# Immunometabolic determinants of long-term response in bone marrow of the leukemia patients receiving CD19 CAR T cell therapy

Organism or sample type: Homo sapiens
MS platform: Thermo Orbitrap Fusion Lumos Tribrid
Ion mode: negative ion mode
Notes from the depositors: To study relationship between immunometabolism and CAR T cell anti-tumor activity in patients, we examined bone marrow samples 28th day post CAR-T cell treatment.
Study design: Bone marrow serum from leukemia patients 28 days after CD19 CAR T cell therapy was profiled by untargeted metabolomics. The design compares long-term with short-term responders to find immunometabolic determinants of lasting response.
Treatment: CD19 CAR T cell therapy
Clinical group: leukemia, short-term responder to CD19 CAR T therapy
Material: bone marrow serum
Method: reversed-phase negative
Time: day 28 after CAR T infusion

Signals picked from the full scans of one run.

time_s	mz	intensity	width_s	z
648	327.2331	8.8e5	2	-
648	816.5321	5.2e5	35	-
648	395.0327	2.9e5	10	-
648	621.0383	2.7e5	4	-
648	553.0315	2.3e5	5	-
648	441.0367	2.9e5	12	-
648	627.0288	2.9e5	3	-
649	407.0338	2.8e5	6	-
650	253.0102	3.0e5	14	-
650	526.9963	2.5e5	16	-
651	617.0255	2.9e5	8	-
651	519.4055	1.1e6	3	-
651	651.0275	2.8e5	8	-
652	369.1740	5.2e5	20	-
652	221.0039	3.2e5	8	-
652	448.9865	2.5e5	3	-
653	485.3848	9.1e5	3	-
653	599.0151	3.3e5	10	-
653	647.0154	3.4e5	8	-
654	194.9882	3.2e5	29	-
654	541.3345	6.7e5	18	-
655	518.3932	4.5e5	8	-
655	444.3205	4.5e5	6	-
655	675.0460	4.0e5	14	-
655	536.4039	3.9e5	9	-
655	547.0023	3.5e5	15	-
655	258.9814	3.5e5	15	-
655	531.0466	3.4e5	7	-
655	503.0341	3.2e5	10	-
655	231.0055	3.8e5	47	-
655	277.0100	3.2e5	15	-
655	495.0460	3.1e5	10	-
655	297.0167	2.8e5	8	-
656	246.9815	4.3e5	40	-
656	188.9979	5.3e5	30	-
656	492.9930	3.6e5	8	-
656	470.9895	3.6e5	4	-
656	597.0557	3.4e5	11	-
656	128.9967	3.4e5	29	-
656	129.0557	2.8e5	6	-
657	510.2532	8.9e5	26	-
657	507.3691	6.0e5	5	-
658	625.0501	3.5e5	9	-
658	575.0535	3.3e5	29	-
658	480.3097	8.9e5	13	-
658	661.0312	3.8e5	20	-
658	615.0086	3.6e5	13	-
659	431.0330	6.9e5	50	-
659	599.0354	4.3e5	20	-
659	412.9868	4.0e5	22	-
659	255.0260	4.0e5	22	-
659	342.9828	3.9e5	75	-
659	159.0073	3.5e5	11	-
659	557.0054	3.4e5	10	-
659	515.0340	3.3e5	6	-
660	693.0367	3.8e5	6	-
660	581.0448	3.9e5	5	-
661	178.2965	1.1e6	7	-
661	643.0405	5.7e5	19	-
661	521.0438	5.0e5	25	-
661	212.9978	4.9e5	33	-
661	265.0102	4.5e5	23	-
661	441.0368	3.9e5	9	-
661	200.9980	3.5e5	8	-
661	399.3270	9.1e5	4	-
661	477.0375	6.5e5	42	-
661	142.9290	5.1e5	7	-
661	427.1637	5.0e5	2	-
661	575.0536	4.9e5	26	-
661	473.2820	4.7e5	7	-
661	659.0361	4.4e5	4	-
661	621.0382	4.3e5	7	-
661	270.9813	4.3e5	13	-
661	591.0280	4.3e5	36	-
661	328.9858	3.4e5	20	-
662	419.3172	1.1e6	17	-
662	445.0311	9.7e5	11	-
662	429.0178	8.8e5	132	-
662	329.1607	8.2e5	4	-
662	273.0978	8.0e5	8	-
662	231.0874	7.9e5	9	-
662	505.0319	7.9e5	4	-
662	231.9316	7.7e5	4	-
662	287.1136	7.2e5	8	-
662	259.0822	6.7e5	9	-
662	136.8917	6.6e5	5	-
662	433.0485	6.6e5	43	-
662	513.0366	6.5e5	50	-
662	299.0137	6.4e5	58	-
662	489.0374	6.3e5	37	-
662	331.0207	6.0e5	42	-
662	229.1081	5.9e5	8	-
662	391.0204	5.5e5	49	-
662	128.9285	5.5e5	8	-
662	559.4730	5.4e5	7	-
662	315.1450	5.4e5	6	-
662	325.1844	5.3e5	9	-
662	343.1399	5.0e5	8	-
662	455.0344	4.8e5	3	-
662	359.2076	4.8e5	6	-
662	627.0293	4.7e5	11	-
662	263.0120	4.7e5	40	-
662	395.0333	4.7e5	39	-
662	541.0506	4.7e5	9	-
662	205.0092	4.7e5	36	-
662	525.0373	4.6e5	25	-
662	607.0221	4.6e5	18	-
662	301.1295	4.5e5	5	-
662	537.0385	4.4e5	6	-
662	271.1186	4.4e5	6	-
662	369.1931	4.2e5	15	-
662	258.9814	3.9e5	5	-
662	525.0558	3.7e5	12	-
662	285.0163	3.7e5	12	-
662	422.9904	3.5e5	38	-
663	395.3167	1.0e6	3	-
663	132.8678	6.8e5	35	-
663	520.4088	5.9e5	16	-
663	553.4112	5.9e5	8	-
663	503.0345	4.8e5	34	-
663	407.0336	4.6e5	4	-
663	375.0262	4.5e5	32	-
663	609.0388	4.5e5	19	-
663	575.0350	4.4e5	11	-
663	559.0026	4.1e5	5	-
663	229.0718	4.1e5	5	-
663	526.9966	4.0e5	9	-
663	173.0030	3.4e5	13	-
664	583.0020	4.5e5	24	-
664	427.2162	4.0e5	10	-
664	479.3743	6.3e5	3	-
664	599.0154	3.5e5	4	-
665	536.4040	3.3e5	2	-
665	459.3484	7.8e5	2	-
665	469.3301	3.9e5	2	-
666	215.0924	1.2e6	9	-
666	157.0507	1.0e6	5	-
666	518.3933	9.7e5	6	-
666	339.2000	9.4e5	30	-
666	273.1343	7.1e5	11	-
666	409.3328	6.8e5	6	-
666	243.0874	6.3e5	9	-
666	159.0663	6.2e5	15	-
666	257.1031	5.1e5	11	-
666	213.0768	5.0e5	6	-
666	187.0612	4.9e5	7	-
666	495.4054	4.6e5	4	-
666	129.0557	4.5e5	5	-
666	117.0193	3.6e5	2	-
666	571.0025	3.4e5	10	-
667	131.0350	5.7e5	32	-
667	134.8652	4.5e5	9	-
667	509.3847	1.2e6	11	1
667	397.0299	7.6e5	65	-
667	471.3482	5.6e5	11	-
667	533.3843	5.1e5	15	-
667	439.3797	4.6e5	3	-
667	591.0484	4.4e5	6	-
667	369.1930	3.7e5	6	-
668	298.9941	8.2e5	122	-
668	254.9866	6.9e5	123	-
668	553.0316	4.1e5	11	-
669	607.0221	4.1e5	4	-
670	221.0040	4.0e5	13	-
670	605.0260	3.8e5	5	-
670	433.3326	1.1e6	7	-
670	333.0171	7.7e5	64	-
670	433.0301	4.9e5	58	-
670	206.9884	4.8e5	30	-
670	258.9814	4.7e5	29	-
670	397.3325	4.3e5	12	-
670	581.0446	4.2e5	17	-
670	591.0097	3.5e5	4	-
670	128.9285	3.4e5	5	-
671	589.4478	6.7e5	23	-
671	381.3373	6.3e5	3	-
671	265.0102	5.0e5	30	-
671	550.9958	4.3e5	17	-
671	609.0183	3.8e5	9	-
671	525.0560	3.7e5	8	-
671	526.9965	3.6e5	6	-
672	188.9978	5.5e5	19	-
672	236.9960	4.6e5	18	-
672	402.9840	3.7e5	6	-
672	344.9793	3.6e5	6	-
672	551.0152	3.4e5	7	-
672	631.0421	3.3e5	7	-
672	178.2973	7.3e5	4	-
672	205.0093	5.0e5	18	-
672	142.9925	3.7e5	9	-
672	294.9829	3.6e5	4	-
673	411.0085	1.1e6	132	-
673	322.9941	1.1e6	144	-
673	302.9880	8.7e5	63	-
673	354.9831	7.4e5	133	-
673	266.9869	6.6e5	79	-
673	252.9907	6.6e5	33	-
673	627.0292	5.7e5	9	-
673	597.0557	4.5e5	14	-
673	307.0189	4.4e5	20	-
